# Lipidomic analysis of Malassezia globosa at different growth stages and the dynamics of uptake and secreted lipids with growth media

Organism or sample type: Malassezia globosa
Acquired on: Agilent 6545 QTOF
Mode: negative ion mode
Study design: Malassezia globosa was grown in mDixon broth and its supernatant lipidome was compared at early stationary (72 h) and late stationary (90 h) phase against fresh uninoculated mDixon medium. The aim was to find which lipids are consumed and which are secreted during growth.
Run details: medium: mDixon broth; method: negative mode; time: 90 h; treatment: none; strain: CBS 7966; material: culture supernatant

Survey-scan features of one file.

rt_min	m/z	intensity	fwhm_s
0.92	840.568	1.1e3	2
0.92	853.527	1.1e3	3
0.92	275.169	1.0e3	3
0.92	523.288	1.0e3	2
0.92	813.554	9.7e2	3
0.92	900.589	9.4e2	3
0.92	565.285	9.2e2	2
0.92	450.291	2.2e3	2
0.92	309.175	1.9e3	3
0.92	939.598	1.8e3	2
0.92	479.283	1.6e3	3
0.92	465.238	1.2e3	2
0.92	737.525	1.2e3	2
0.92	299.187	1.1e3	4
0.92	199.115	1.0e3	2
0.92	311.187	9.8e2	6
0.93	804.474	1.5e3	2
0.93	536.305	1.4e3	1
0.93	818.490	1.3e3	2
0.93	345.228	1.1e3	2
0.93	606.292	1.1e3	2
0.93	832.506	1.0e3	2
0.93	971.619	1.0e3	2
0.93	632.313	9.5e2	2
0.93	205.014	1.7e3	10
0.93	469.979	1.6e3	2
0.93	392.230	1.3e3	3
0.93	838.581	1.2e3	2
0.94	355.230	2.1e3	3
0.94	338.199	1.6e3	3
0.94	211.135	1.5e3	3
0.94	969.605	1.1e3	2
0.94	157.016	1.2e3	5
0.94	540.301	9.8e2	3
0.95	170.833	1.2e3	4
0.95	475.291	1.1e3	5
0.95	460.307	1.0e3	4
0.95	359.281	9.6e2	3
0.96	423.277	2.0e3	3
0.96	434.292	1.7e3	2
0.96	426.266	1.5e3	3
0.96	463.306	1.4e3	5
0.96	427.270	1.0e3	2
0.97	1390.899	1.5e3	3
0.97	940.628	1.4e3	2
0.97	857.596	1.1e3	4
0.97	257.176	9.6e2	2
0.98	535.325	2.2e3	3
0.98	516.295	1.4e3	2
0.98	533.314	1.2e3	5
0.98	403.250	9.1e2	7
0.98	1354.923	1.3e3	2
0.98	911.600	1.2e3	3
0.99	484.285	2.4e3	4
0.99	433.260	2.2e3	4
0.99	935.580	2.1e3	3
0.99	479.265	1.9e3	4
0.99	606.328	9.8e2	2
0.99	197.155	1.0e3	4
1.01	441.243	2.3e3	3
1.01	130.017	1.9e3	3
1.01	947.599	1.5e3	2
1.01	130.996	1.0e3	13
1.01	893.590	9.9e2	3
1.01	933.603	9.7e2	3
1.01	591.316	9.7e2	8
1.01	880.576	1.9e3	2
1.01	520.310	1.9e3	4
1.01	985.639	1.2e3	1
1.01	512.279	1.2e3	2
1.01	473.253	1.0e3	2
1.01	837.537	1.0e3	1
1.01	468.261	1.0e3	1
1.01	879.583	9.2e2	2
1.02	877.565	1.3e3	1
1.02	876.562	1.0e3	2
1.02	841.548	1.9e3	1
1.03	133.009	2.2e3	5
1.03	213.131	1.0e3	1
1.03	724.485	1.2e3	5
1.03	549.235	1.2e3	8
1.04	922.621	1.4e3	4
1.04	949.617	1.2e3	2
1.04	802.517	1.2e3	3
1.04	538.308	1.0e3	4
1.04	584.318	1.0e3	3
1.04	742.495	2.0e3	4
1.04	445.009	1.7e3	2
1.04	533.310	1.5e3	4
1.04	445.060	1.3e3	3
1.04	550.203	1.1e3	4
1.04	445.191	1.1e3	3
1.04	643.439	1.0e3	2
1.04	830.548	9.9e2	6
1.04	606.326	9.8e2	6
1.05	746.469	1.6e3	4
1.05	965.612	1.5e3	4
1.05	537.324	1.5e3	9
1.05	445.080	1.3e3	3
1.05	604.293	1.2e3	3
